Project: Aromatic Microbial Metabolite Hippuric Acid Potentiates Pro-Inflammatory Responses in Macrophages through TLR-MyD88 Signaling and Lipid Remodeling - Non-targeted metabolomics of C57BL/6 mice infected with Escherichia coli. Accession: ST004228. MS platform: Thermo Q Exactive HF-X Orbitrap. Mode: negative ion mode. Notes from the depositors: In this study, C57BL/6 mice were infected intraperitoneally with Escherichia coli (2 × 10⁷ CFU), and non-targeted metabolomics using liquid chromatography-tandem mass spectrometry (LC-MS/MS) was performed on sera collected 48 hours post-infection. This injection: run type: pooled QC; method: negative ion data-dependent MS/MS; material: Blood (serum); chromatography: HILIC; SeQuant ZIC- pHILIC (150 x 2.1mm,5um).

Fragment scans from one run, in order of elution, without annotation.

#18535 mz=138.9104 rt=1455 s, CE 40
# > 30 %
115.9204 / 109.0246 / 138.9103

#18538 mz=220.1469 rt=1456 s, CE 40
# > 30 %
220.1475
# 5–30 %
205.1234 / 148.0530
# ≤ 5 %
55.0443 / 204.1479 / 177.1281 / 55.0364 / 55.0470 / 55.0389 / 154.9472 / 204.1162 / 99.0719 / 114.9909 / 83.9008

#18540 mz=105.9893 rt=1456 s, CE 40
# > 30 %
59.9964 / 78.9590
# 5–30 %
95.1013

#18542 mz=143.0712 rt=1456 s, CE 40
# > 30 %
93.5859 / 76.9346 / 122.4104 / 57.2305 / 72.3054 / 68.4126

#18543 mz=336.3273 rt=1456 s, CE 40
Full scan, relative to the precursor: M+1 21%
# > 30 %
336.3280
# 5–30 %
115.9203 / 274.8815 / 318.8891 / 301.9405 / 215.9741 / 214.9483 / 113.9652

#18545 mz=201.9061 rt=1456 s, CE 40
# > 30 %
116.9285
# 5–30 %
99.9259
# ≤ 5 %
113.6143 / 135.6056 / 127.3847 / 163.4220 / 60.3962 / 89.3578 / 66.6241 / 103.2448 / 128.2704

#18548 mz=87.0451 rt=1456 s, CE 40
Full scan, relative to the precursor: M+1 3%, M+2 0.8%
# > 30 %
87.0451

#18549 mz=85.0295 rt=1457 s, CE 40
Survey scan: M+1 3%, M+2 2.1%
# > 30 %
85.0295
# 5–30 %
64.3985 / 82.8741 / 66.8342

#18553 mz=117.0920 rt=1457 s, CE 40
# > 30 %
99.9258
# ≤ 5 %
72.8997 / 113.0253

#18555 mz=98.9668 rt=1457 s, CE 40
# > 30 %
82.5012 / 65.7830

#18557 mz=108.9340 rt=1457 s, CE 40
# > 30 %
90.9236
# 5–30 %
59.0018

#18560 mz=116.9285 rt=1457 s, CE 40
# > 30 %
100.9259
# 5–30 %
68.9796
# ≤ 5 %
92.6914 / 72.5443 / 69.4916

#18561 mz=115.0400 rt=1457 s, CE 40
# > 30 %
97.9314

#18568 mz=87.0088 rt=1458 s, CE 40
# > 30 %
87.0085 / 80.5334

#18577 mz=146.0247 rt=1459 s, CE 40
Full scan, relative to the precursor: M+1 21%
# > 30 %
146.0246
# 5–30 %
61.9881 / 60.7991 / 75.4366 / 69.1415 / 118.8387

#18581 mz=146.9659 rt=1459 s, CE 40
# > 30 %
61.9882
# 5–30 %
92.1454 / 119.9830 / 131.0004 / 138.3944 / 142.3310

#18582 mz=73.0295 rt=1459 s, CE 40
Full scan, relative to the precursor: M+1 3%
# > 30 %
73.0295
# ≤ 5 %
67.0810

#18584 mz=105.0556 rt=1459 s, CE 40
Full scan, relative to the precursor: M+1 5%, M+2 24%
# > 30 %
59.0137 / 69.9696

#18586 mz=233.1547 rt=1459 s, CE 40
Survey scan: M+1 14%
# > 30 %
233.1548
# ≤ 5 %
59.4992

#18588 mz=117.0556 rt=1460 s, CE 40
# > 30 %
99.9258
# ≤ 5 %
74.0938

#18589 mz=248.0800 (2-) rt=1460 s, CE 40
# > 30 %
184.0018 / 248.0801
# 5–30 %
61.9882 / 184.5040 / 176.9939 / 184.1843 / 352.0789 / 160.2900 / 94.4391
# ≤ 5 %
111.7003 / 56.3548 / 128.6456 / 83.3791 / 54.4794

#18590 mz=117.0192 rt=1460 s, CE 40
# > 30 %
99.9258

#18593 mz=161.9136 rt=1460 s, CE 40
# > 30 %
115.9207
# 5–30 %
161.9138
# ≤ 5 %
61.9884 / 144.8917

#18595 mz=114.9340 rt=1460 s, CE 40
# > 30 %
114.9339
# 5–30 %
97.9311 / 71.0503 / 51.9228

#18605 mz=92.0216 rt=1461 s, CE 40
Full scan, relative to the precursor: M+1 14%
# > 30 %
75.9902
# 5–30 %
74.9906 / 75.9942 / 59.9671 / 92.0209 / 60.9665

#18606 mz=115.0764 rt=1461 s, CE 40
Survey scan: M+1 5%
# > 30 %
99.9258
# 5–30 %
83.6034

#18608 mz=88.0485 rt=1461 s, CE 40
# > 30 %
88.0486 / 76.4169 / 74.2344 / 75.5291

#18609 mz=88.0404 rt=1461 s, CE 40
# > 30 %
88.0407 / 55.3530 / 81.4522

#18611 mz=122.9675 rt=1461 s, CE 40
# > 30 %
78.9592 / 88.9187 / 100.1368

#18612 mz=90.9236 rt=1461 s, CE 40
# > 30 %
74.9908
# 5–30 %
59.9672
# ≤ 5 %
90.9235

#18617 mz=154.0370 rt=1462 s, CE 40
# > 30 %
127.0260 / 85.0044
# 5–30 %
154.0369 / 61.9881 / 102.0308 / 66.0097 / 107.9260
# ≤ 5 %
62.0003 / 92.9821 / 66.0346

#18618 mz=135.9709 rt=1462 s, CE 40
# > 30 %
135.9707 / 109.9423
# 5–30 %
50.0699

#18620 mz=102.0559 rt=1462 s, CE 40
# > 30 %
102.0558 / 61.9883 / 73.0294

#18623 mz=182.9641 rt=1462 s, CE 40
# > 30 %
153.0070 / 123.0090 / 112.9857 / 90.9236 / 95.0140 / 68.9959 / 109.0174 / 137.0117
# 5–30 %
106.9186

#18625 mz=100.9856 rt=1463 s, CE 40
# > 30 %
56.9954 / 56.0038 / 78.9713

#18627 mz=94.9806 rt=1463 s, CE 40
# > 30 %
77.9696
# ≤ 5 %
81.8816

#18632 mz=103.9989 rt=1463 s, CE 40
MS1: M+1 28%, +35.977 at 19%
# > 30 %
55.4474 / 87.0103

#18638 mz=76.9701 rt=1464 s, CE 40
# > 30 %
76.9701
# ≤ 5 %
59.9672 / 59.9852 / 61.9640

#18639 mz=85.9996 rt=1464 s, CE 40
# > 30 %
85.9997
# 5–30 %
57.0298
# ≤ 5 %
57.9933 / 73.0897 / 68.9943 / 68.9312 / 53.9234 / 67.8967

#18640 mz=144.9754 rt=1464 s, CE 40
# > 30 %
56.0394 / 55.1351 / 50.0600 / 55.0521 / 67.1686

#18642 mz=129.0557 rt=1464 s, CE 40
# > 30 %
112.1123 / 57.0962 / 101.9196

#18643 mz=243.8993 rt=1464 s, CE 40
# > 30 %
61.9883
# 5–30 %
243.8998 / 197.9064 / 138.0200
# ≤ 5 %
147.8589 / 117.9838 / 159.9962 / 200.1210

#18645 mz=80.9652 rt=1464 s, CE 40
# > 30 %
80.9652
# 5–30 %
78.9590
# ≤ 5 %
57.9692

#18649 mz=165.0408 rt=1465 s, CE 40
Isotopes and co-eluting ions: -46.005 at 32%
# > 30 %
149.0095
# 5–30 %
165.0408 / 121.0294 / 74.9906 / 91.0218
# ≤ 5 %
150.0318 / 136.0535 / 93.0012 / 147.8934 / 152.8715

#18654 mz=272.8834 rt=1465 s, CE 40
# > 30 %
116.9285 / 272.8833
# 5–30 %
61.9882
# ≤ 5 %
254.8730 / 99.9257 / 236.8625

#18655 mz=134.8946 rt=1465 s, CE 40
# > 30 %
134.8946
# 5–30 %
107.0505 / 90.9230 / 93.0345 / 120.8370 / 57.0657

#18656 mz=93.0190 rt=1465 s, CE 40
# > 30 %
65.0396 / 74.9907 / 76.9877
# 5–30 %
73.0114

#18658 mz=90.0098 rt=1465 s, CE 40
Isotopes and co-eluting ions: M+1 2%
# > 30 %
90.0098

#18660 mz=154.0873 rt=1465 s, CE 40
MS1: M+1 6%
# > 30 %
127.0261 / 154.0874 / 85.0043
# 5–30 %
61.9885 / 66.0097 / 127.0771 / 102.0310
# ≤ 5 %
52.0192

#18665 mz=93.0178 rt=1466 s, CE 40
# > 30 %
65.0396 / 74.9908 / 76.9877
# 5–30 %
73.0114

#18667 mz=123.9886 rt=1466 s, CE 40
# > 30 %
57.8518 / 78.8739

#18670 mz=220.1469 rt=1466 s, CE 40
# > 30 %
220.1477
# 5–30 %
205.1234 / 148.0529
# ≤ 5 %
55.0443 / 55.0388 / 55.0469 / 154.9481 / 100.9129

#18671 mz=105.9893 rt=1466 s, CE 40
# > 30 %
59.9963 / 78.9591
# 5–30 %
75.5769 / 73.2086 / 75.7621

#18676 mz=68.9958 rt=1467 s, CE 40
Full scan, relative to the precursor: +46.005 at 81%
# > 30 %
68.9957

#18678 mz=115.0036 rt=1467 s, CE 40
# > 30 %
97.9313 / 59.5159 / 96.1866 / 70.1203
# 5–30 %
88.8429

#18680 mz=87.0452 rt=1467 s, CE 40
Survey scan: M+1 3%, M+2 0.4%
# > 30 %
87.0452
# ≤ 5 %
50.2669 / 78.5705 / 78.6348

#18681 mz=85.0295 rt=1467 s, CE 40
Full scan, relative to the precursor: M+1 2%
# > 30 %
85.0296
# 5–30 %
54.4207 / 55.0232 / 81.6072

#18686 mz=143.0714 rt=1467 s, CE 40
# > 30 %
80.1091 / 131.9623 / 51.1700

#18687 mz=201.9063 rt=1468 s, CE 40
# > 30 %
116.9286
# ≤ 5 %
61.5981 / 99.9256 / 57.8410

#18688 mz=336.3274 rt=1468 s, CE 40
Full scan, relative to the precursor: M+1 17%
# > 30 %
336.3282
# 5–30 %
274.8818 / 318.8885 / 304.2625 / 115.9210 / 58.0297 / 260.9602 / 95.9319
